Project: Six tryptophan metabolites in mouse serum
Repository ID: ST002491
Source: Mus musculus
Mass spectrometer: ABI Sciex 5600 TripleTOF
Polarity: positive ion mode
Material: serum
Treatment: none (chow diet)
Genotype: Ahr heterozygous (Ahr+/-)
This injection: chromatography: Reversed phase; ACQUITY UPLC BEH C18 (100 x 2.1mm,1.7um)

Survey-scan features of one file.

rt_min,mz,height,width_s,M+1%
2.76,612.1289,3.2e2,13,-
2.76,217.1071,2.2e2,16,-
2.76,308.1336,2.0e2,13,-
2.81,340.1606,2.1e3,10,7
2.81,160.0754,1.5e3,13,-
2.81,499.1159,5.1e2,10,-
2.81,695.1768,3.6e2,10,-
2.81,419.1204,3.1e2,16,-
2.81,334.0937,2.4e2,16,-
2.81,281.0747,2.3e2,10,-
2.81,223.0671,9.7e1,21,-
2.85,245.1495,2.3e3,10,-
2.85,367.1504,2.1e3,10,-
2.85,239.0991,9.3e2,13,-
2.85,211.0577,5.2e2,13,-
2.85,354.1277,4.9e2,13,-
2.85,55.0077,1.5e2,31,-
2.85,276.0694,8.0e1,18,-
2.89,568.1376,8.3e2,16,-
2.94,212.0886,2.6e2,13,-
2.98,149.0598,2.2e3,10,-
2.98,199.1077,8.3e2,13,-
2.98,678.1868,2.9e2,18,-
3.02,394.1283,2.0e3,18,-
3.02,127.0380,9.8e2,16,-
3.02,137.0450,8.8e2,13,-
3.02,550.1315,5.6e2,18,-
3.02,390.1386,4.1e2,28,-
3.02,82.9958,1.4e2,18,-
3.02,185.0426,1.1e2,18,-
3.07,374.1467,5.7e2,10,-
3.07,130.9661,4.8e2,28,-
3.07,56.0114,2.5e2,34,-
3.07,169.0959,2.4e2,13,-
3.07,380.1478,2.3e2,21,-
3.07,143.9579,1.4e2,47,-
3.07,117.9346,1.3e2,16,-
3.11,373.1599,7.0e2,18,-
3.11,59.0488,8.9e1,21,-
3.15,350.1210,1.2e3,10,-
3.15,100.0753,5.7e2,8,-
3.15,119.0873,9.8e1,23,-
3.20,229.0682,1.9e2,10,-
3.24,168.0626,1.3e3,13,-
3.24,146.0805,3.1e2,10,-
3.24,643.1518,1.2e2,21,-
3.24,313.0820,1.0e2,18,-
3.28,127.0724,1.3e3,10,-
3.28,412.1282,4.8e2,16,25
3.28,53.0131,4.3e2,10,-
3.28,497.1007,3.4e2,13,-
3.28,164.9196,2.0e2,18,-
3.28,683.1637,1.9e2,16,-
3.28,652.1690,1.4e2,23,-
3.28,142.9378,1.4e2,41,-
3.28,149.0225,1.2e2,28,-
3.28,310.0518,1.1e2,13,-
3.28,261.1436,1.0e2,13,-
3.33,381.0799,1.0e3,13,29
3.33,505.1026,3.1e2,23,-
3.33,413.2688,2.0e2,23,-
3.33,371.1031,1.8e2,23,-
3.33,255.0593,1.5e2,18,-
3.33,375.1854,1.1e2,13,-
3.33,361.2374,1.0e2,13,-
3.33,314.1525,9.7e1,21,-
3.37,412.0853,1.4e3,10,-
3.37,183.0637,2.9e2,8,-
3.37,140.0676,2.5e2,18,-
3.37,438.1557,2.2e2,13,-
3.37,427.0931,1.8e2,23,-
3.37,464.1336,1.6e2,26,-
3.37,72.9366,6.0e1,26,-
3.41,185.0805,1.4e3,8,-
3.41,334.1326,1.4e3,10,-
3.41,405.1484,1.7e2,16,-
3.41,656.1716,1.3e2,23,-
3.41,154.9669,9.1e1,18,-
3.41,663.1314,7.5e1,23,-
3.46,102.0913,3.3e2,10,-
3.46,462.1578,1.7e2,21,-
3.46,332.9580,1.4e2,23,-
3.46,279.0950,1.3e2,36,-
3.50,114.0912,2.4e2,13,-
3.50,309.2027,1.6e2,13,-
3.50,233.9819,1.3e2,28,-
3.50,131.9290,1.2e2,39,-
3.50,82.9960,1.2e2,10,-
3.54,195.1228,2.1e3,16,-
3.54,397.0737,5.8e2,13,-
3.54,68.9932,1.3e2,148,-
3.58,279.1339,9.1e2,18,-
3.58,255.1339,6.3e2,23,-
3.58,182.0814,5.4e2,21,-
3.58,201.0746,2.9e2,18,-
3.63,469.1397,2.2e3,8,-
3.63,330.0825,1.4e3,13,-
3.63,199.0950,3.4e2,13,-
3.63,161.0944,1.8e2,26,-
3.63,401.1171,1.3e2,16,-
